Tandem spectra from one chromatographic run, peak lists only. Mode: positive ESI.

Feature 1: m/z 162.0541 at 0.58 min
162.0558 100
144.0446 21
145.0476 17
153.9592 10
147.8983 8
106.0635 6
134.0574 4

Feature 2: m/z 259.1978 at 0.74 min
259.2007 100
119.0450 9
203.8754 9
165.0513 8
198.0008 7
231.0169 7
171.1095 7
254.8815 7
100.1088 7
243.0727 7
156.1044 6
178.9607 6
197.1367 6
150.0163 6
182.1143 6
221.0932 5
142.0999 5
214.1076 4
247.9949 4

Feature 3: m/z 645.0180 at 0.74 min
645.0170 100
640.1509 64
428.7803 60
376.1783 56
331.2103 55
409.3840 55
481.3378 55
483.1060 55
595.0924 55
165.9455 53
390.1404 49
149.0307 47
416.9942 45
274.9319 44
445.0001 44
475.9128 44
407.7383 42
343.1028 40
371.0570 40
482.9854 40
439.1285 38
532.5425 38
527.0781 35
550.1181 35
603.5182 35
229.9297 33
569.5347 33
330.9763 31

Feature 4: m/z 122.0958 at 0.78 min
122.0959 100
99.9512 7

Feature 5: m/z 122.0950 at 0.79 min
122.0965 100
113.9653 8
108.9606 5
98.9879 4

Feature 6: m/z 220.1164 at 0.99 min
220.1137 100
184.0983 32
202.1117 30
90.0555 25
103.0743 22
124.0722 21
138.0939 11
185.1013 9
140.9874 8
178.0975 8
184.0677 8
130.0680 6
191.0603 6
131.0833 5

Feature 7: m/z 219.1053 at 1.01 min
217.1059 100
90.0534 40
202.1080 33
124.0801 32
135.0533 24
116.0371 20
174.1185 18
184.0956 18
168.0732 17
148.0614 15
151.0251 14
202.9338 14
130.0834 14
189.0403 14
177.0170 12
173.9976 11
140.9981 11
144.0677 10
166.0628 10
176.9235 9
159.9720 9
103.0751 8

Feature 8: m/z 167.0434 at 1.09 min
84.9592 100
125.9846 59
167.0425 46
141.0254 14
121.0729 12
142.9658 10
127.8307 10
124.0855 9
102.9698 9
131.0704 8
126.9944 8
85.9606 7
122.0235 7
144.9774 7
120.0758 5

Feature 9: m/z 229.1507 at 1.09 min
128.9536 100
147.1113 76
160.9131 73
122.0256 69
172.9742 61
141.9581 57
142.0827 53
128.9372 51
229.1507 51
131.0878 47
163.9493 47
187.9608 47
193.1232 47
84.0785 45
177.0534 43
118.0636 41
136.9239 41
186.9579 37
191.0318 35
145.9272 31
170.9177 31

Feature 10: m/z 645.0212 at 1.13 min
454.8640 100
576.6373 83
225.9095 79
610.3431 79
566.0883 77
287.0813 60
440.4006 57
305.9871 55
417.0158 55
532.4664 55
551.0173 55
598.9095 53
588.2916 51
612.0105 51
235.0271 49
577.1193 49
643.2535 47
567.0027 43
474.5578 40
476.9488 40
439.2073 36
602.0214 34

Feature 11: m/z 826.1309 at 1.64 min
622.0253 100
205.0964 32
188.0651 18
583.9185 12
644.0286 11
516.5507 10
743.6813 9
228.9118 9
643.5704 9
623.0197 8
624.0416 8
189.0781 8
668.1563 8
414.9527 7
540.0054 7
545.8912 7
118.0674 7
354.9535 7
476.0025 7
557.9956 7
639.5884 7
659.4769 7
475.9669 7
558.0291 6
290.9227 6
747.0206 6
142.0809 6
649.3992 6

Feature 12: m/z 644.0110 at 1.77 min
644.0112 100
641.0063 22
339.8925 9
503.5483 7
422.9306 6
472.5043 6
503.8139 6
602.0425 6
83.0202 5
571.4453 5
633.8947 5
331.2007 5
493.1634 5
527.0313 5
546.0301 5
641.3140 5
164.9205 5
258.1374 5
543.0975 5
476.9413 4
584.7698 4
423.0617 4
446.8249 4
437.9272 4
469.0121 4
275.1532 4
522.0146 3
528.4142 3

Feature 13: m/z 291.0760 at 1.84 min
289.0881 100
203.0598 23
207.0613 16
136.0633 13
281.1413 12
231.0822 11
223.0257 10
244.0838 10
233.2504 10
163.1432 10
147.1141 9
86.0940 9
159.0321 9
223.0719 9
273.2599 9
205.0099 8
160.9872 8
191.0515 8
216.8944 8
253.9168 8
174.0703 8
179.9989 8
221.0759 8
222.0704 7
249.0358 7
262.1052 7
289.1232 7
223.7999 6

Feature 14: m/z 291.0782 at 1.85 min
289.0911 100
291.0813 69
199.0253 13
238.0212 13
116.0694 12
249.0238 11
146.0107 10
251.0836 10
189.1294 10
248.9093 9
205.0168 9
229.0869 9
177.0462 8
203.0554 8
284.9570 8
115.0037 7
222.1112 7
265.0952 7
165.9703 7
181.0369 7
133.0188 7
273.0946 7
274.9463 7
283.1294 7
156.9792 6
222.0256 6
266.1444 6
255.1471 6

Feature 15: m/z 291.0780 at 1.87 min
291.0800 100
289.0860 62
204.0646 14
195.0483 10
177.0444 7
197.0118 7
145.0721 6
260.9661 6
118.0654 6
247.0794 6
126.1021 6
165.0625 6
202.1253 6
272.0911 5
151.0274 5
186.9205 5
251.8850 5
159.0249 4
177.0024 4
159.0782 4
265.0797 4
289.2148 4
247.1072 4
256.0865 4
267.8831 4
194.9849 4
221.0771 4
189.0312 4

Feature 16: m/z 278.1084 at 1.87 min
276.1107 100
251.0790 23
201.0086 21
236.0618 17
233.0523 17
216.0717 15
244.0097 15
201.0513 14
243.0167 14
159.0538 14
169.0680 13
226.9015 13
259.1170 13
273.0167 13
158.0802 11
145.0850 10
247.1083 10
195.0276 10
275.1070 10
276.2108 9

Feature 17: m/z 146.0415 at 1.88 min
146.0405 100
134.0271 28
126.0458 19
133.0188 15
113.0338 14
122.0387 13
112.0197 10
104.0322 9
124.0184 7
135.0480 7
137.0130 6
103.0369 6
115.0039 6
140.0297 6
125.0212 6
134.9741 6

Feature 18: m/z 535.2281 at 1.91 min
297.0887 100
298.0980 19
261.1273 18
476.0652 9
420.9860 9
441.1465 8
463.7131 8
377.4444 7
515.2062 7
526.7490 7
352.9560 6
125.0718 6
285.0132 6
366.9647 5
519.5105 5
399.1658 5
197.1201 5
497.3792 5
501.2387 5
410.7224 5
490.7540 5
417.2826 4
477.0499 4
386.0126 4

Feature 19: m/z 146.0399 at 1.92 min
146.0416 100
133.0341 51
135.0484 31
126.0428 27
104.0307 16
90.9485 10
118.9417 10
91.0224 10
74.9526 9
114.9699 9
132.0455 9
129.0287 9
126.9588 8
118.9557 8

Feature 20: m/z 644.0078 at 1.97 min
644.0161 100
641.0035 12
582.0347 11
120.0107 10
470.9718 10
602.0225 9
274.0664 9
426.8462 8
517.9950 8
627.1923 8
194.0427 7
461.1512 7
90.0537 6
203.0382 6
208.9451 6
393.9766 6
514.9690 6
559.1603 6
603.0370 6
603.4745 6
281.0421 6
628.2971 6
229.1239 6
287.9319 5
460.0619 5
235.9182 5
340.1480 5
419.0800 4

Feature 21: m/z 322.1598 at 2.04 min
303.1399 100
182.0791 32
159.0252 15
164.0696 15
320.1237 10
180.0717 10
115.0574 9
302.2129 9
266.0849 8
161.0948 8
244.9702 8
189.0412 7
298.9564 7
305.1441 7
249.0140 7
111.0417 6
124.0380 6
208.0516 6
221.1189 6
304.1396 5
129.0666 5

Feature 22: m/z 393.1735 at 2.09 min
393.1692 100
261.1253 13
280.8924 10
391.1909 10
387.2781 9
314.0067 9
246.1625 8
191.0323 7
241.1139 7
246.0770 7
130.0639 7
201.1027 7
247.1065 6
83.0482 6
177.9709 6
370.1102 6
140.0685 5
216.9169 5
329.1299 5
348.1603 5
201.0728 5
335.1398 5
347.1835 5
358.0967 5
328.0830 5
361.1554 5
254.9187 5
307.1942 5

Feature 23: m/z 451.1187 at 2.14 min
451.1236 100
147.1118 18
201.1315 10
393.0166 9
182.0101 9
88.0772 8
239.0634 8
241.0290 8
373.1714 7
449.1326 7
449.1671 7
221.0713 7
328.3997 7
350.6522 6
195.0157 6
230.0929 6
274.9313 6
165.0968 6
203.1433 6
297.0541 5
343.7860 5
215.0573 5
232.0281 5
433.1724 5
95.0466 4
267.0300 4
278.0173 4
325.8293 4

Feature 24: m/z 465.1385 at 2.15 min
465.1351 100
143.0623 8
462.2231 7
285.1398 6
429.2036 5
393.0583 5
307.1785 5
129.0536 5
383.0044 4
306.0885 4
366.0301 4
225.0113 4
283.1726 4
462.1550 4
191.0710 4
292.1636 4
344.7717 4
382.1189 4
265.1001 4
353.9746 4
293.1210 3
191.0400 3
227.1092 3
226.1064 3
440.0118 3
225.1120 3
338.2332 3
172.0957 3

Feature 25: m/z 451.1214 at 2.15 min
451.1233 100
331.1740 21
311.0175 9
357.1021 9
361.4152 8
111.0413 8
149.0833 8
194.0822 7
326.0990 7
175.0853 7
188.1089 7
407.0202 7
134.0878 7
412.0258 7
223.0473 6
433.0328 6
138.0568 6
281.0941 6
302.0553 6
369.1205 6
438.8611 6
448.3051 6
305.1120 6
335.1116 6
449.2261 6
184.0010 5
219.1491 5
444.7018 5

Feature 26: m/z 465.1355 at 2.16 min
465.1372 100
283.1102 7
235.1609 7
195.0551 6
408.9468 6
208.0894 5
463.3108 5
446.2068 5
245.9731 4
422.2510 4
463.2476 4
111.0406 4
223.2758 4
325.0594 4
420.2517 4
193.0984 4
260.8475 4
383.1370 4
191.9825 3
202.0651 3
303.9263 3
377.0719 3
150.0545 3
244.1128 3
308.9062 3
321.1170 3
329.2025 3
460.8203 3

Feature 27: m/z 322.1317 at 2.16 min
320.1404 100
322.1312 90
262.1319 31
277.0945 31
223.1013 17
181.9694 16
274.0915 14
210.0525 14
128.0732 13
312.1667 13
125.0315 13
296.1226 13
191.1514 12
223.1525 12
263.1300 12
200.0811 12
246.0873 12
225.9532 10
189.0449 10
234.0452 9
162.0791 9
306.1385 9
319.1383 9
207.0532 8
208.9418 8
233.0632 8
231.1296 7

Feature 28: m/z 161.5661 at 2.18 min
139.0514 100
126.0435 84
145.0142 43
148.0572 43
100.9907 42
102.1393 16
130.0464 11
135.0454 10
84.9601 9
143.0687 9
127.0436 9
118.9990 9
141.0479 8
117.0340 8
142.9986 8
151.0284 8
85.9622 7
148.0274 6
141.1612 5
144.0064 5

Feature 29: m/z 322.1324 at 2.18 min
320.1369 100
322.1344 19
319.1284 7
142.9949 3
262.1360 3
277.0870 3

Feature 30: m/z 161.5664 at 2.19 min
139.0517 100
126.0437 63
148.0554 47
145.0209 19
117.0378 12
113.0345 9
141.0490 7
104.0284 7
144.9911 7
147.0492 7
135.0509 7
125.0917 7
122.0433 6
140.0481 6
156.9572 6
149.0137 5
124.9903 5

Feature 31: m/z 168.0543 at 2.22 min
168.0537 100
139.0520 27
126.0429 13
148.0538 5
133.0328 4
84.9578 4
117.0368 4
135.0506 3
163.0279 3
125.9869 2
121.9963 2
155.0433 2
156.0555 2
135.0790 1
79.0508 1
127.0097 1
161.9933 1
100.9837 1

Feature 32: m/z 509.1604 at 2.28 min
509.1641 100
327.2057 14
349.1791 9
286.1711 8
216.1374 8
181.1008 8
136.0731 8
134.0651 7
484.9482 7
335.0608 7
428.0176 6
140.0773 6
142.0586 6
195.0588 6
263.1276 6
430.5171 6
214.0526 6
244.1250 6
377.0857 6
89.0564 6
172.1118 6
189.1300 5
239.1432 5
507.1439 5
172.9968 5
385.1898 5
180.0951 5
229.1527 5

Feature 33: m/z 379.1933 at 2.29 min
379.1924 100
361.1488 11
377.1766 8
324.6607 7
145.1247 7
206.0752 6
288.0912 6
230.1070 5
319.1415 5
333.6703 5
116.0700 5
158.0545 5
171.1527 5
254.9151 5
123.0405 5
194.9102 5
331.2210 5
162.0595 5
245.1204 5
182.0806 4
241.1075 4
254.9898 4
100.9848 4
132.0633 4
156.0529 4
189.1234 4
91.0539 4
263.0522 4

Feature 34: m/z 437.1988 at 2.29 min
437.1995 100
435.1933 16
305.1684 15
418.2508 12
244.1596 12
195.0740 11
232.1462 11
371.1298 11
178.0830 10
213.0843 9
268.8163 9
177.0620 9
339.2208 9
373.1348 9
187.0047 9
316.1275 9
337.1732 9
352.0568 9
178.1327 8
250.0579 8
136.0888 8
242.1364 8
250.8566 8
376.1038 8
398.0502 8
423.2747 7
434.1896 7
248.0858 7

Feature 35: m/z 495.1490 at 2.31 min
495.1491 100
142.9386 7
493.1725 7
375.1995 6
493.2330 6
481.6871 4
316.8849 4
374.0805 4
271.1319 4
383.9714 4
177.1022 3
192.1068 3
148.8986 3
186.0126 3
193.9985 3
326.1749 3
133.0618 3
178.1346 3
193.1012 3
492.8114 3
354.2355 3
393.0774 3
415.2062 3
223.1572 3
297.0135 3
327.1412 3
321.2076 3
354.0676 3

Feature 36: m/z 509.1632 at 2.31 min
509.1644 100
221.0754 8
239.0854 5
386.0730 5
436.2600 5
430.1723 4
285.9471 4
464.9432 4
135.1185 4
171.0627 4
308.0329 4
312.0909 4
460.2289 4
416.2961 3
101.0680 3
104.0447 3
145.0521 3
181.0989 3
183.0755 3
350.9336 3
355.1559 3
378.0398 3
279.1371 3
315.0645 3
466.9350 3
215.1344 3
218.9935 3
349.1812 3

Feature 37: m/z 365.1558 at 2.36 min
363.1620 100
365.1578 41
305.1569 8

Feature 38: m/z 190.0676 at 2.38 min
190.0680 100
161.0640 64
139.0517 14
126.0430 12
168.0562 10
148.0551 10
163.0251 6
169.0499 5
152.0585 5
138.0311 4
147.0354 3
115.0017 3
145.0144 3
117.0421 3
90.0018 2
153.0455 2
150.9692 2
161.9729 2
175.0280 2
95.0262 2

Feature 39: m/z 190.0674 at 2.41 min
190.0681 100
161.0632 34
126.0446 4
148.0556 4
146.0365 3
181.0424 3
177.0442 3
166.9836 2
168.0559 2
139.0514 2
165.9839 2
177.0074 2
144.0450 2
113.0352 2
163.0276 2
178.0320 2
110.9534 2
150.0577 2
167.8727 1

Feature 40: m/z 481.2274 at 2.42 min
481.2262 100
444.1775 8
349.1829 6
479.2968 6
130.9670 6
269.0550 6
101.0786 6
348.6547 5
475.2584 5
425.1680 5
261.1200 5
275.1142 5
446.1695 5
131.0853 5
321.1165 5
247.0541 4
393.2061 4
327.2040 4
449.0343 4
245.0128 4
355.0975 4
449.2236 4
220.0856 4
340.0413 4
200.9925 3
223.0823 3
464.2137 3
173.1279 3

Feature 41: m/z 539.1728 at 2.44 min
539.1774 100
419.2265 15
102.0554 5
239.0913 5
537.1984 4
443.5109 4
227.0890 4
375.2114 3
250.9595 3
208.0687 3
288.1472 3
316.1024 3
468.6750 3
411.2468 3
525.3288 3
164.0801 3
237.0607 3
363.1440 3
515.1464 3
155.0573 3
295.9960 3
490.8600 3
148.0565 3
171.0346 3
517.5895 3
537.2839 3
209.1253 2
380.9875 2

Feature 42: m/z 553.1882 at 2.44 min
553.1896 100
473.1895 18
550.1628 14
200.0940 12
279.1341 11
485.0872 10
407.2455 9
459.2248 9
144.0381 9
246.1223 9
177.0644 8
291.1245 8
437.2265 8
528.1498 8
230.1326 8
188.1097 8
155.0612 7
237.8883 7
461.2358 7
538.1086 7
184.0727 7
272.0901 7
299.0583 7
313.0352 7
393.2142 7
218.0878 7
237.1333 7
353.1318 7

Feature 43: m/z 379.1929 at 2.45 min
379.1942 100
377.1400 75
319.1389 27
151.9776 10
116.0755 8
309.1248 8
295.1037 8
148.9798 7
283.1150 7
271.1186 7
171.1680 6
337.9915 6
97.0753 6
184.1360 6
214.0696 6
236.0537 6
263.1342 6
190.9699 6
246.0636 6
288.9518 6
377.2240 6
335.1390 6
332.2233 6
111.0572 5
307.1722 5
136.9845 5
255.1701 5
273.1311 5

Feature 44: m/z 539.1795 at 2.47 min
539.1757 100
377.1490 37
419.2229 21
243.0887 15
140.0651 12
223.0430 12
409.1767 12
491.7297 12
298.9603 11
362.7944 11
315.0973 10
378.1445 10
438.0966 10
234.9519 9
277.1006 9
458.2850 9
154.9987 9
192.9723 9
381.0140 9
375.2344 8
119.0809 8
201.0055 8
224.9943 8
449.9180 8
476.2549 8
484.2168 8
146.0591 8
211.9323 8

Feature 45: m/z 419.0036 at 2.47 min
419.0045 100
375.1752 9
240.9786 9
113.0581 8
316.0191 8
384.0290 8
273.0526 7
380.1604 7
371.0937 7
248.9349 7
328.1446 7
354.1305 7
417.2023 7
246.1484 7
302.1709 7
307.1255 7
386.1983 7
417.4828 7
227.9849 6
247.0470 6
398.9882 6
127.0371 6
133.0867 6
201.1223 6
206.0783 6
232.1696 6
319.1418 6
326.9793 6

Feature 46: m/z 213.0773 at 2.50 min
213.0779 100
147.0376 25
160.0457 25
182.0596 18
138.0299 15
138.0946 14
191.0636 14
125.0219 14
205.0138 13
202.9976 13
206.0159 12
129.9813 9
139.0362 8
148.0381 8
207.0218 8
202.1357 8
84.9594 7
143.9944 7
161.9889 7
115.9530 7
124.0745 7
97.0640 7
169.0485 7
194.1257 6
89.0576 6
132.9574 6
116.9613 6
152.9687 5

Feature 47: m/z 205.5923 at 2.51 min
183.0775 100
161.0634 92
163.0291 27
139.0517 26
189.0418 24
126.0427 16
145.0154 9
116.0685 8
91.0541 7
84.0791 7
181.0368 7
148.0583 6
85.0810 4
160.0574 4
187.0319 4
117.0692 4
124.9905 4
181.9535 3
137.0782 3
153.9724 3

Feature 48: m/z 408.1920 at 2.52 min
408.1924 100
349.1821 56
350.1856 10
406.2320 3

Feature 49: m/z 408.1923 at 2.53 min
408.1918 100
349.1833 54
350.1859 6
406.2320 3

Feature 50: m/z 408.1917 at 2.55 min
408.1923 100
349.1830 48
350.1872 10
406.2343 3
305.1526 2

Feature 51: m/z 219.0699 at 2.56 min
219.0690 100
190.0668 43
168.0555 20
139.0503 16
181.0607 9
167.1065 9
137.0907 8
163.0015 8
176.9340 8
138.0477 8
109.0990 7
169.0699 7
204.0618 7
145.0150 7
183.1029 7
110.0001 6
207.0511 5
197.9456 5

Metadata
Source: Homo sapiens
MS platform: maXis
Study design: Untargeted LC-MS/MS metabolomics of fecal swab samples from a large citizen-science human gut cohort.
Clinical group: unhealthy (not otherwise specified)
Material: feces
Extract: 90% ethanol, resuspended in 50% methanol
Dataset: AmericanGut3K dataset
MassIVE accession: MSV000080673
